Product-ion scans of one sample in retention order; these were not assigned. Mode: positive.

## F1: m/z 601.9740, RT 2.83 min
Product m/z  I
=========================
601.9693     0.06
487.9725     0.08
486.9673     0.40
459.9907     0.11
458.9856     0.43
361.0212     0.19
360.0185     0.97
340.9681     0.10
339.9695     0.74
329.0257     0.08
274.0001     0.06
273.0030     0.10
263.0132     0.19
246.0110     0.08
245.0107     0.59
230.0038     0.12
229.0437     0.17
218.0313     0.10
217.0294     1.00
214.9799     0.07
183.0618     0.11
167.0006     0.38
159.9724     0.15
155.0073     0.07
136.0096     0.13
120.0220     0.24
116.0138     0.49
86.0546      0.15

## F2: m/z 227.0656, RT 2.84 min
Product m/z  I
=========================
227.0660     1.00
215.9492     0.02
199.0829     0.23
199.0168     0.02
183.0284     0.02
183.0043     0.03
182.0656     0.24
181.0172     0.04
170.0221     0.02
155.0470     0.02
154.0841     0.09
151.0069     0.03
126.0280     0.03
125.9557     0.02
125.0061     0.03
124.0508     0.02
121.0155     0.04
119.0278     0.02
115.0241     0.02
114.0361     0.17
108.0257     0.02
98.0501      0.03
87.0586      0.02
87.0336      0.02
87.0135      0.02
86.0537      0.57
86.0145      0.03
81.0305      0.03

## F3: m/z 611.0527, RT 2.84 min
Product m/z  I
=========================
584.0461     0.03
583.0413     0.14
492.0791     0.04
455.0463     0.05
425.0614     0.04
395.0737     0.09
354.9923     0.04
344.0165     0.04
342.0162     0.07
296.0540     0.13
295.0463     0.06
287.0117     0.18
259.0294     0.08
245.9978     0.12
244.9953     1.00
242.0321     0.03
230.0047     0.05
229.0436     0.07
217.0295     0.05
197.0341     0.16
195.0185     0.06
173.9821     0.16
169.0521     0.14
147.9891     0.03
120.0224     0.08
101.0224     0.06
86.0544      0.11
84.0040      0.03

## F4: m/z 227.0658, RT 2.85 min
Product m/z  I
=========================
227.0656     1.00
210.0499     0.01
200.0812     0.02
199.9680     0.01
199.0851     0.08
187.0153     0.01
183.9964     0.01
183.8303     0.01
183.0041     0.02
182.0668     0.18
181.0092     0.02
180.0055     0.01
171.0302     0.01
165.0133     0.01
158.0398     0.02
154.0865     0.10
153.9668     0.01
152.0641     0.01
143.0502     0.02
126.0296     0.01
114.0348     0.07
111.9835     0.01
111.0503     0.01
98.0487      0.05
94.0252      0.01
87.0567      0.02
86.0546      0.48
86.0221      0.01

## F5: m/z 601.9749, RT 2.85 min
Product m/z  I
=========================
601.9677     0.08
583.0439     0.07
486.9673     0.24
459.9880     0.08
458.9863     0.42
361.0208     0.19
360.0181     1.00
344.0167     0.10
340.9717     0.11
339.9689     0.69
329.0200     0.08
273.0022     0.07
263.0136     0.13
256.9763     0.07
246.0191     0.09
245.0094     0.62
230.0024     0.13
229.0441     0.17
218.0307     0.11
217.0295     0.91
183.0631     0.10
167.0002     0.28
159.9731     0.08
144.0331     0.12
136.0097     0.09
120.0219     0.20
116.0141     0.44
86.0552      0.10

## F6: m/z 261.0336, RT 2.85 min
Product m/z  I
=========================
261.0320     0.60
234.0573     0.02
233.0530     0.17
233.0183     0.03
216.0361     0.12
188.0500     0.13
170.0208     0.03
146.0280     0.02
136.0087     0.02
132.0184     0.06
130.9749     0.02
121.0264     0.08
120.0220     1.00
114.0364     0.05
112.9800     0.05
105.0202     0.04
103.0064     0.04
91.0097      0.06
87.0556      0.03
86.0553      0.30

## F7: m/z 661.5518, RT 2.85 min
Product m/z  I
=========================
659.0756     0.17
658.0720     0.20
583.0438     0.15
496.0746     0.14
455.0457     0.07
397.0538     0.14
383.0439     0.06
342.0160     0.09
333.0302     0.14
326.0497     0.07
298.0329     0.10
245.9964     0.15
244.9951     1.00
244.0123     0.14
230.0023     0.17
229.0437     0.19
220.0021     0.12
217.0266     0.10
211.0429     0.08
199.0125     0.10
197.0371     0.07
192.0203     0.28
183.0610     0.11
169.0513     0.08
116.0144     0.07
101.0214     0.08
86.0545      0.23
84.0041      0.07

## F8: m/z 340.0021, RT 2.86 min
Product m/z  I
=========================
340.0027     1.00
325.0515     0.03
312.0204     0.04
236.0133     0.04
235.0102     0.06
234.0108     0.81
233.0033     0.08
218.9960     0.06
215.0182     0.03
212.0164     0.17
206.0281     0.04
199.0042     0.02
197.0171     0.02
194.9981     0.05
190.0068     0.04
185.0167     0.08
183.0028     0.02
168.9780     0.03
167.9701     0.20
162.0268     0.03
149.0374     0.03
137.0017     0.02
135.9985     0.02
134.9845     0.03
120.0252     0.03
116.0144     0.15
106.9959     0.10
86.0551      0.07

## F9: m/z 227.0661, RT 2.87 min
Product m/z  I
=========================
227.0647     1.00
212.0243     0.06
211.0023     0.07
200.0876     0.06
199.0862     0.10
185.0131     0.06
182.0619     0.19
182.0318     0.09
181.0070     0.04
180.0227     0.07
171.0285     0.05
170.0173     0.04
154.0874     0.18
137.0275     0.08
136.8812     0.06
126.0286     0.06
126.0121     0.05
117.8786     0.10
114.0358     0.20
112.9789     0.08
97.0474      0.10
94.0147      0.04
86.0552      0.65
81.0283      0.06

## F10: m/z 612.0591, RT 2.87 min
Product m/z  I
=========================
584.0449     0.10
583.0430     0.27
455.0485     0.10
395.0746     0.07
345.0191     0.12
344.0162     0.60
342.0172     0.14
298.0688     0.16
296.0557     0.07
288.0152     0.16
287.0122     1.00
259.0308     0.46
244.9962     0.54
230.0031     0.11
226.9932     0.22
217.0297     0.14
200.0499     0.07
199.0486     0.53
199.0133     0.13
197.0336     0.14
195.0190     0.07
174.9836     0.10
173.9819     0.95
171.0667     0.25
169.0527     0.11
120.0227     0.23
118.0293     0.08
86.0548      0.14

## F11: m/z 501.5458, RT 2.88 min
Product m/z  I
=========================
473.0505     0.05
407.9968     0.09
400.0155     0.07
399.0112     0.22
384.0460     0.07
383.0448     0.61
377.0432     0.06
376.0421     0.13
337.0657     0.05
287.0410     0.06
286.0383     0.16
260.9960     0.07
245.0090     0.23
230.0472     0.12
229.0448     1.00
217.0302     0.25
213.0563     0.45
211.0405     0.06
186.0770     0.11
185.0753     0.59
183.0608     0.10
155.0053     0.24
137.0116     0.05
136.0104     0.59
127.0238     0.16
120.0224     0.22
116.0145     0.07
86.0548      0.53

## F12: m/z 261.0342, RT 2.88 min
Product m/z  I
=========================
261.0325     0.57
258.9792     0.03
243.0340     0.03
234.0534     0.03
233.0536     0.14
232.9919     0.04
216.9778     0.04
216.0361     0.20
199.9973     0.04
192.0070     0.03
188.0524     0.19
178.0920     0.04
170.0266     0.06
153.9482     0.03
147.9991     0.04
146.0267     0.03
140.9951     0.04
136.0021     0.03
129.9979     0.03
121.0248     0.10
120.0231     1.00
118.0076     0.03
106.9982     0.08
105.0192     0.03
102.9817     0.03
93.0257      0.04
91.0158      0.03
86.0557      0.35

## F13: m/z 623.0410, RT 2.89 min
Product m/z  I
=========================
623.0370     0.03
607.0269     0.07
606.0246     0.20
492.0114     0.03
447.0087     0.03
441.0404     0.03
440.0395     0.14
423.0206     0.02
396.0029     0.04
395.0020     0.16
309.9988     0.02
308.9952     0.12
282.0151     0.02
281.0144     0.19
245.0105     0.03
230.0466     0.10
229.0446     1.00
217.0296     0.03
213.0001     0.04
212.0008     0.22
194.9799     0.02
184.0170     0.03
183.0618     0.03
171.0678     0.02
167.0002     0.06
156.0253     0.04
120.0224     0.03
86.0542      0.05

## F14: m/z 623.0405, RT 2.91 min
Product m/z  I
=========================
608.0212     0.04
607.0226     0.05
606.0245     0.24
583.0406     0.05
492.0016     0.04
440.0393     0.15
396.0072     0.04
395.0031     0.16
344.0189     0.05
308.9933     0.12
281.0145     0.18
245.8196     0.04
245.0085     0.04
230.0468     0.14
230.0036     0.04
229.0447     1.00
226.9958     0.04
217.0285     0.05
213.0590     0.04
212.0013     0.21
199.0122     0.05
183.0623     0.06
167.0027     0.07
156.0281     0.04
136.0122     0.04
120.0230     0.05
116.0149     0.05
86.0549      0.09

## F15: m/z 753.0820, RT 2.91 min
Product m/z  I
=========================
751.0590     0.05
573.0748     0.03
537.0436     0.03
523.5683     0.04
459.0421     0.04
409.0485     0.04
383.0481     0.04
362.0242     0.03
361.0217     0.19
360.0192     1.00
344.0180     0.03
308.0495     0.06
294.0384     0.03
264.0136     0.06
263.0132     0.31
245.0070     0.04
234.0209     0.05
233.0165     0.04
230.0035     0.06
229.0469     0.06
217.0297     0.04
211.0426     0.08
197.0323     0.05
195.0189     0.04
183.0616     0.10
169.0530     0.05
125.9930     0.06
86.0544      0.04

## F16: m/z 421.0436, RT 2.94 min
Product m/z  I
=========================
216.0383     0.07
215.0359     0.67
208.0161     0.08
207.0137     1.00
179.0330     0.12
169.0541     0.03
152.0535     0.06
151.0502     0.62
137.0037     0.02

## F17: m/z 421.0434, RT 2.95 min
Product m/z  I
=========================
216.0397     0.07
215.0363     0.65
208.0159     0.11
207.0144     1.00
180.0349     0.03
179.0307     0.12
169.0527     0.02
152.0555     0.06
151.0507     0.64
95.0150      0.03

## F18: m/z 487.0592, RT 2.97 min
Product m/z  I
=========================
487.0583     0.55
469.0574     0.05
441.0765     0.05
375.0318     0.11
374.0308     0.51
274.0336     0.09
273.0296     0.58
272.0315     0.07
257.0070     0.04
246.0530     0.07
245.0476     0.20
229.0255     0.14
217.0700     0.03
217.0347     0.03
216.0390     0.19
215.0354     1.00
189.0566     0.09
188.0542     0.55
155.0075     0.03
146.0266     0.09
133.0212     0.07
132.0175     0.44
130.0021     0.03
127.9990     0.03
120.0247     0.08
116.0159     0.04
105.0191     0.05
86.0561      0.03

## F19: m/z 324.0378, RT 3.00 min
Product m/z  I
=========================
324.0382     1.00
278.0524     0.01
240.0178     0.01
225.0175     0.01
208.0180     0.02
207.0141     0.29
181.0419     0.01
180.0356     0.04
179.0330     0.32
177.9883     0.04
167.0370     0.03
152.0486     0.02
152.0232     0.03
151.0508     0.16
151.0140     0.05
150.0074     0.06
148.9983     0.01
138.0125     0.03
137.0058     0.17
135.0283     0.01
123.0345     0.02
122.0345     0.01
122.0221     0.01
121.0188     0.03
120.0248     0.01
109.0236     0.02
108.0282     0.01
95.0138      0.01

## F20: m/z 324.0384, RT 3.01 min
Product m/z  I
=========================
324.0385     1.00
295.0172     0.01
278.0499     0.01
240.0162     0.01
229.0499     0.01
225.0210     0.01
208.0173     0.04
207.0155     0.22
180.0352     0.02
179.0325     0.24
177.9915     0.03
167.0390     0.01
164.0154     0.01
152.0533     0.01
152.0185     0.01
151.0513     0.09
151.0145     0.02
150.0070     0.04
138.0148     0.02
137.0052     0.08
124.0338     0.01
123.0351     0.01
122.0213     0.01
121.0172     0.01
120.0235     0.01
109.0240     0.01
97.0312      0.01
86.0559      0.01

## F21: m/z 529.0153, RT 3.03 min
Product m/z  I
=========================
380.9842     0.03
379.9807     0.12
283.9765     0.10
282.9742     0.52
255.9951     0.15
254.9923     1.00
229.0461     0.19
228.0124     0.11
227.0103     0.85
157.9854     0.02
131.0046     0.04
130.0032     0.38

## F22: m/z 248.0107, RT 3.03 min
Product m/z  I
=========================
248.0101     1.00
206.0202     0.15
203.0296     0.12
202.0273     0.64
201.9874     0.03
200.0323     0.03
185.0051     0.02
184.0271     0.06
170.9962     0.02
161.0412     0.03
160.0359     0.36
158.0222     0.03
148.9873     0.04
144.9975     0.03
144.0158     0.05
141.9830     0.05
130.9848     0.04
128.0024     0.08
121.0107     0.02
120.0245     0.05
110.0089     0.07
103.0060     0.05
100.0287     0.05
96.0362      0.04
91.0110      0.03
86.0551      0.02
84.0010      0.02
79.0160      0.06

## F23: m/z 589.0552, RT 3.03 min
Product m/z  I
=========================
361.0216     0.02
346.9744     0.04
328.0628     0.02
327.0546     0.17
326.0532     1.00
318.9939     0.07
265.0130     0.05
264.0091     0.28
244.9973     0.06
237.0181     0.05
236.0287     0.38
230.0459     0.04
230.0039     0.02
229.0463     0.34
220.0108     0.03
219.0085     0.23
215.0384     0.03
183.9879     0.24
180.9732     0.02
164.9865     0.02
162.9732     0.17
156.0096     0.02
151.9812     0.03
151.9631     0.06
150.9783     0.35
133.9587     0.04
132.9762     0.03
86.0556      0.06

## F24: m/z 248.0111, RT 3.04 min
Product m/z  I
=========================
248.0113     1.00
246.1198     0.04
229.1295     0.05
206.0184     0.27
203.0280     0.03
202.0258     0.38
185.0093     0.04
184.1149     0.03
184.0267     0.04
166.0038     0.03
164.0205     0.03
161.0392     0.07
160.0363     0.35
148.9904     0.05
144.0095     0.08
143.0171     0.06
130.9926     0.03
128.0033     0.09
120.0221     0.14
117.0129     0.04
115.0102     0.04
113.0033     0.04
110.0085     0.09
106.9976     0.09
103.0075     0.09
96.0375      0.05
93.0288      0.03
91.0128      0.05

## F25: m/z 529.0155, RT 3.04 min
Product m/z  I
=========================
380.9919     0.03
379.9816     0.15
298.9693     0.03
283.9785     0.08
282.9743     0.59
255.9946     0.19
254.9930     1.00
245.0067     0.03
230.0520     0.02
229.0460     0.26
228.0136     0.10
227.0105     0.82
209.0067     0.03
182.0074     0.02
175.9886     0.02
157.9847     0.05
134.0316     0.03
131.0059     0.03
130.0038     0.42
120.0219     0.03
116.0143     0.02

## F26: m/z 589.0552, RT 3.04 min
Product m/z  I
=========================
346.9751     0.12
328.0572     0.04
327.0557     0.17
326.0529     1.00
320.0020     0.04
318.9940     0.11
265.0105     0.04
264.0104     0.32
245.0015     0.09
244.0173     0.05
237.0116     0.07
236.0263     0.42
230.0508     0.05
229.0469     0.35
222.0256     0.04
220.0160     0.04
219.0076     0.20
195.0191     0.05
184.9901     0.07
183.9876     0.54
177.0211     0.04
162.9726     0.19
151.9625     0.13
150.9785     0.40
133.9599     0.08
125.9972     0.04
120.0239     0.04
116.0151     0.08

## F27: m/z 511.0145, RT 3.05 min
Product m/z  I
=========================
455.0488     0.02
380.9854     0.03
379.9792     0.03
294.9908     0.02
286.0005     0.02
283.9739     0.09
282.9734     0.44
281.0176     0.02
255.9953     0.14
254.9923     1.00
244.9992     0.11
244.0111     0.02
230.0502     0.03
229.0458     0.22
228.0103     0.05
227.0102     0.44
217.0337     0.04
199.0525     0.03
171.0668     0.03
131.0059     0.02
130.0027     0.24
120.0231     0.05
116.0156     0.05
86.0564      0.05

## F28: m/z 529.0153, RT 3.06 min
Product m/z  I
=========================
527.0319     0.04
526.9945     0.06
440.0057     0.04
380.9908     0.09
379.9844     0.28
376.0473     0.05
283.9749     0.12
282.9740     0.53
263.0149     0.04
257.9761     0.04
255.9941     0.19
254.9918     1.00
245.0057     0.04
230.0466     0.06
229.0468     0.72
228.0136     0.11
227.0117     0.98
183.0593     0.04
175.9868     0.04
168.0005     0.04
157.9770     0.04
155.0136     0.04
130.0035     0.38
124.0546     0.05
120.0261     0.09
118.9942     0.04
116.0163     0.09
84.0033      0.05

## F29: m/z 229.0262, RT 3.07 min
Product m/z  I
=========================
229.0260     1.00
212.0208     0.03
211.9732     0.03
211.0469     0.03
211.0367     0.02
211.0089     0.02
204.9824     0.02
203.0217     0.02
202.0091     0.02
185.9670     0.02
181.0119     0.12
162.0144     0.03
158.0270     0.02
151.9731     0.02
149.0081     0.10
148.0058     0.94
147.9740     0.04
142.9776     0.03
131.0125     0.02
123.0218     0.02
122.0430     0.03
113.0227     0.02
108.9946     0.12
108.0794     0.02
107.9927     0.78
98.0325      0.02
86.0598      0.03
80.0206      0.03

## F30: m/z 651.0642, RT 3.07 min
Product m/z  I
=========================
408.0546     0.05
309.0339     0.12
245.0165     0.15
244.0142     1.00
230.0030     0.04
229.0461     0.06
226.9955     0.03
215.0389     0.03
185.0792     0.02
184.0454     0.03
183.0644     0.03
147.0065     0.11
129.9883     0.05
120.0249     0.03
116.0150     0.03
86.0547      0.03

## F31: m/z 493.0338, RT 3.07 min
Product m/z  I
=========================
493.0370     0.16
475.0346     0.03
448.0578     0.05
447.0522     0.09
377.0095     0.04
376.0092     0.19
349.0284     0.03
348.0281     0.22
280.0049     0.11
279.0022     0.64
269.0244     0.12
251.0214     0.11
229.0463     0.09
224.0438     0.04
223.0390     0.50
215.0377     0.09
195.0284     0.11
194.0256     1.00
154.0499     0.06
151.9984     0.05
137.9904     0.04
136.0103     0.04
124.0178     0.08
116.0159     0.04
86.0557      0.04

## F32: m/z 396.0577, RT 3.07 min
Product m/z  I
=========================
354.0372     0.07
353.0335     0.66
352.9767     0.08
350.0532     0.07
325.0507     0.16
279.0058     0.08
269.0291     0.08
230.0474     0.12
229.0472     0.66
228.9949     0.09
223.0426     0.11
213.0221     0.11
212.0179     1.00
197.0159     0.12
195.9781     0.08
195.0000     0.14
194.0295     0.07
185.0200     0.37
183.0049     0.17
168.0040     0.08
166.9827     0.10
156.0026     0.09
154.0127     0.39
130.0094     0.08
126.0317     0.29
116.0145     0.13
98.9951      0.07
86.0555      0.24

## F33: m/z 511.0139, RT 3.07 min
Product m/z  I
=========================
455.0439     0.07
326.0389     0.08
318.9758     0.23
284.9928     0.09
283.9800     0.16
282.9758     0.54
278.9804     0.07
263.0198     0.09
255.9952     0.26
254.9928     1.00
253.9619     0.08
244.9990     0.28
244.0117     0.09
230.0548     0.09
229.0475     0.38
228.0164     0.12
227.0102     1.00
218.0278     0.08
217.0301     0.13
199.0337     0.08
171.0671     0.10
150.9783     0.08
131.0079     0.09
130.0025     0.64
125.9947     0.10
120.0225     0.07
116.0162     0.18
86.0569      0.12

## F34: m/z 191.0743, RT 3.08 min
Product m/z  I
=========================
191.0715     0.07
184.9930     0.07
175.0168     0.09
174.0171     0.06
169.9432     0.10
156.0106     0.05
147.0010     0.07
145.0410     0.06
131.0128     0.05
122.0392     0.20
122.0241     0.08
117.0340     1.00
116.9286     0.05
116.0090     0.06
115.0530     0.15
115.0346     0.08
105.0225     0.10
100.0413     0.05
99.0337      0.08
84.0405      0.06
79.0173      0.11
77.0235      0.06

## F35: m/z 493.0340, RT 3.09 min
Product m/z  I
=========================
493.0327     0.25
448.0497     0.03
447.0536     0.17
377.0138     0.05
376.0082     0.24
349.0348     0.09
348.0287     0.29
280.0054     0.16
279.0029     1.00
269.0235     0.16
252.0253     0.03
251.0180     0.10
229.0478     0.16
224.0424     0.11
223.0385     0.55
215.0384     0.16
213.0093     0.02
195.0282     0.14
194.0260     0.79
165.0237     0.02
154.0488     0.07
151.9964     0.04
137.9913     0.09
136.0104     0.04
124.0168     0.06
120.0241     0.03
116.0153     0.04
86.0559      0.03

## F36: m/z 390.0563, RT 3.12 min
Product m/z  I
=========================
390.0557     0.59
278.0285     0.14
277.0250     0.98
274.0349     0.06
273.0319     0.37
246.0514     0.03
245.0498     0.20
231.0385     0.05
217.0690     0.04
189.0573     0.10
188.0548     1.00
188.0200     0.02
159.0280     0.06
146.0285     0.03
144.0147     0.03
143.0183     0.03
133.0209     0.06
132.0182     0.40
131.0091     0.04
130.0031     0.08
129.0093     0.02
120.0237     0.21
118.0081     0.04
117.0113     0.04
114.9993     0.02
105.0200     0.05
86.0556      0.06

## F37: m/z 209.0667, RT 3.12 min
Product m/z  I
=========================
209.0679     0.82
191.0762     0.68
184.0659     0.08
183.0656     0.13
182.0304     0.10
162.9737     0.08
162.0038     0.11
161.9793     0.14
154.0193     0.10
153.9933     0.10
153.0324     0.40
147.9361     0.09
146.9711     0.10
138.0617     0.08
137.0030     0.08
135.0307     0.19
134.0201     0.08
132.9532     0.11
124.0087     0.11
117.0462     0.08
116.0585     0.10
115.0561     1.00
114.0375     0.14
108.0289     0.08
104.9878     0.13
90.9804      0.11
86.0557      0.22
79.0153      0.08

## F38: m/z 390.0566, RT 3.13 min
Product m/z  I
=========================
390.0565     0.54
279.0312     0.02
278.0302     0.12
277.0260     1.00
274.0353     0.04
273.0330     0.35
246.0495     0.03
245.0513     0.26
244.0148     0.02
231.0435     0.05
217.0662     0.03
189.0574     0.08
188.0556     0.69
159.0282     0.04
144.0118     0.05
143.0119     0.02
132.0188     0.24
130.0033     0.05
129.0089     0.05
121.0282     0.02
120.0241     0.15
118.0278     0.02
117.0147     0.03
105.0203     0.02
98.0523      0.03
86.0551      0.08

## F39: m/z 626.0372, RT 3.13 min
Product m/z  I
=========================
512.0306     0.03
511.0271     0.14
483.0458     0.05
398.9998     0.13
397.9965     0.57
327.0575     0.11
326.0551     0.68
301.9916     0.07
300.9893     0.44
274.0095     0.16
273.0067     1.00
255.0045     0.03
229.0481     0.08
212.0479     0.05
211.0457     0.50
206.9617     0.06
205.9597     0.55
187.9574     0.14
184.0675     0.04
183.0635     0.39
178.9794     0.05
177.9776     0.67
159.9757     0.14
131.9948     0.02
116.0162     0.15

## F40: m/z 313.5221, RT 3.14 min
Product m/z  I
=========================
301.9871     0.05
300.9887     0.49
274.0080     0.13
273.0076     1.00
255.0037     0.04
230.9746     0.03
216.9724     0.04
211.0411     0.02
206.9618     0.07
205.9594     0.53
204.9768     0.06
187.9576     0.06
183.0641     0.05
178.9826     0.09
177.9780     0.81
159.9760     0.11
135.9854     0.02
132.9787     0.02
131.9942     0.04
117.0197     0.03
116.0160     0.67
86.0561      0.16

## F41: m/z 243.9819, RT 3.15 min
Product m/z  I
=========================
228.0028     0.08
226.1168     0.09
226.0777     0.21
225.0322     0.07
217.0102     0.15
216.0007     0.88
208.0641     0.07
199.9733     0.07
199.0270     0.16
198.9965     0.12
198.0561     0.16
197.9985     1.00
184.9955     0.13
180.0201     0.07
170.0531     0.08
170.0165     0.47
168.0036     0.13
154.0014     0.33
146.9663     0.11
144.0136     0.14
130.9895     0.08
120.0262     0.32
106.9970     0.15
105.0171     0.23
103.0064     0.19
92.0081      0.09
86.0548      0.20
80.0105      0.15

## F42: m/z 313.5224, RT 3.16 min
Product m/z  I
=========================
301.9907     0.08
300.9887     0.68
275.0117     0.02
274.0097     0.12
273.0075     1.00
255.0102     0.03
230.9780     0.04
216.9689     0.02
206.9609     0.06
205.9600     0.49
204.9779     0.07
187.9585     0.05
186.0098     0.03
183.0654     0.09
179.9820     0.02
178.9791     0.04
177.9778     0.87
159.9746     0.13
135.9885     0.02
131.9939     0.08
120.0269     0.02
117.0189     0.04
116.0158     0.84
105.0225     0.03
86.0559      0.17

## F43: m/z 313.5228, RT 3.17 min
Product m/z  I
=========================
301.9907     0.12
300.9906     0.68
274.0094     0.13
273.0083     1.00
256.0041     0.02
255.0092     0.04
229.0471     0.03
216.9733     0.07
211.0365     0.03
206.9594     0.09
206.0112     0.03
205.9613     0.62
204.9725     0.04
187.9586     0.09
183.0622     0.13
178.9802     0.11
177.9775     0.70
166.9835     0.03
160.9776     0.03
159.9758     0.12
139.9943     0.02
137.0065     0.02
131.9954     0.06
122.0396     0.04
117.0168     0.02
116.0163     0.65
87.0584      0.03
86.0555      0.21

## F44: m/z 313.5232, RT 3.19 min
Product m/z  I
=========================
307.0459     0.06
301.9924     0.12
300.9914     0.44
274.0128     0.13
273.0083     0.94
268.9738     0.06
255.0086     0.05
234.9612     0.07
225.9975     0.06
205.9606     0.63
200.0674     0.12
188.9548     0.06
187.9537     0.07
186.0098     0.06
184.9892     0.09
183.0708     0.09
177.9777     0.81
164.0352     0.06
161.9878     0.05
159.9767     0.22
154.0882     0.08
131.9955     0.12
121.0075     0.06
120.0253     0.07
117.0184     0.09
116.0164     1.00
86.0563      0.35
79.0164      0.05

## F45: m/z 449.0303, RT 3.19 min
Product m/z  I
=========================
447.0474     0.06
433.0152     0.04
422.9989     0.05
403.0440     0.06
332.9418     0.04
331.9946     0.06
299.9734     0.07
236.0073     0.06
235.0334     0.17
234.9979     0.79
221.0272     0.07
216.0426     0.16
215.0378     1.00
213.0212     0.04
208.0050     0.04
207.0535     0.04
207.0159     0.06
197.0401     0.04
191.0299     0.08
187.9857     0.06
180.0342     0.06
179.0342     0.79
169.0546     0.07
156.0133     0.06
125.0148     0.04
122.9981     0.18
120.0231     0.10
116.0160     0.05

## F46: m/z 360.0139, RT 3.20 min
Product m/z  I
=========================
360.0150     1.00
358.0132     0.14
342.0111     0.14
324.0053     0.11
314.0311     0.22
312.0161     0.08
301.0248     0.19
300.0203     0.77
296.0304     0.17
283.0190     0.08
282.0182     0.60
271.0276     0.06
270.0220     0.64
258.0292     0.26
254.0369     0.11
224.0376     0.13
213.9868     0.16
209.9923     0.08
194.0067     0.12
184.9960     0.07
179.9966     0.08
168.0023     0.21
166.9955     0.14
156.0070     0.27
155.0030     0.14
143.0069     0.05
141.0045     0.05
102.9901     0.36

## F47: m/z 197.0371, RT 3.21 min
Product m/z  I
=========================
197.0365     1.00
195.0261     0.03
181.0271     0.04
179.0429     0.05
178.9772     0.02
172.8998     0.03
171.0029     0.04
169.0549     0.10
155.0044     0.03
154.8877     0.03
154.0022     0.05
150.0609     0.04
149.0107     0.04
142.0260     0.02
134.0188     0.03
125.0156     0.07
124.0580     0.10
123.0330     0.03
100.0191     0.02
98.0130      0.11

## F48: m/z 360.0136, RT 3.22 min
Product m/z  I
=========================
360.0132     1.00
342.0094     0.12
324.0116     0.11
314.0207     0.16
301.0222     0.09
300.0213     0.63
296.0229     0.19
282.0204     0.33
271.0279     0.10
270.0225     0.51
258.0302     0.27
254.0335     0.11
244.0193     0.09
223.0793     0.06
213.9857     0.14
198.0007     0.11
195.9809     0.07
184.9991     0.13
179.9977     0.11
170.0170     0.10
168.0027     0.25
166.9921     0.13
157.0120     0.06
156.0102     0.19
154.9986     0.09
153.9902     0.07
143.0083     0.12
102.9913     0.14

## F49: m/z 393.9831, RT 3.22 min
Product m/z  I
=========================
393.9858     1.00
392.0425     0.16
375.9829     0.27
357.9809     0.15
334.9903     0.14
333.9914     0.52
329.9912     0.17
315.9867     0.31
304.9945     0.24
303.9941     0.75
292.9995     0.11
292.0009     0.28
288.0019     0.12
258.0077     0.15
207.0172     0.19
179.9965     0.16
168.0001     0.29
166.9961     0.23
156.0078     0.26
154.9993     0.16
153.9932     0.14
151.0531     0.13
136.0139     0.13
127.9997     0.13
118.0314     0.15
116.0170     0.23
102.9928     0.31
91.0118      0.24

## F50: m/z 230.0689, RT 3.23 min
Product m/z  I
=========================
230.0686     0.11
212.0662     0.04
212.0143     0.02
185.0861     0.03
184.0867     0.07
184.0479     0.03
181.0136     0.07
133.0457     0.05
132.0403     1.00
99.0350      0.25
87.0579      0.03
86.0559      0.76
86.0262      0.02

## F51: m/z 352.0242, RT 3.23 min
Product m/z  I
=========================
352.0230     0.43
350.0418     0.02
236.0018     0.07
234.9991     1.00
207.0184     0.04
180.0358     0.05
179.0353     0.58
167.0425     0.02
161.0320     0.03
122.9978     0.13
120.0257     0.03
116.0175     0.04
96.0341      0.02
84.0075      0.03

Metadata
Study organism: Escherichia coli
Mass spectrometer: maXis 4G
Sample: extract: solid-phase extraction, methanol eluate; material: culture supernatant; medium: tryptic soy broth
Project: AMG Bloom Attack
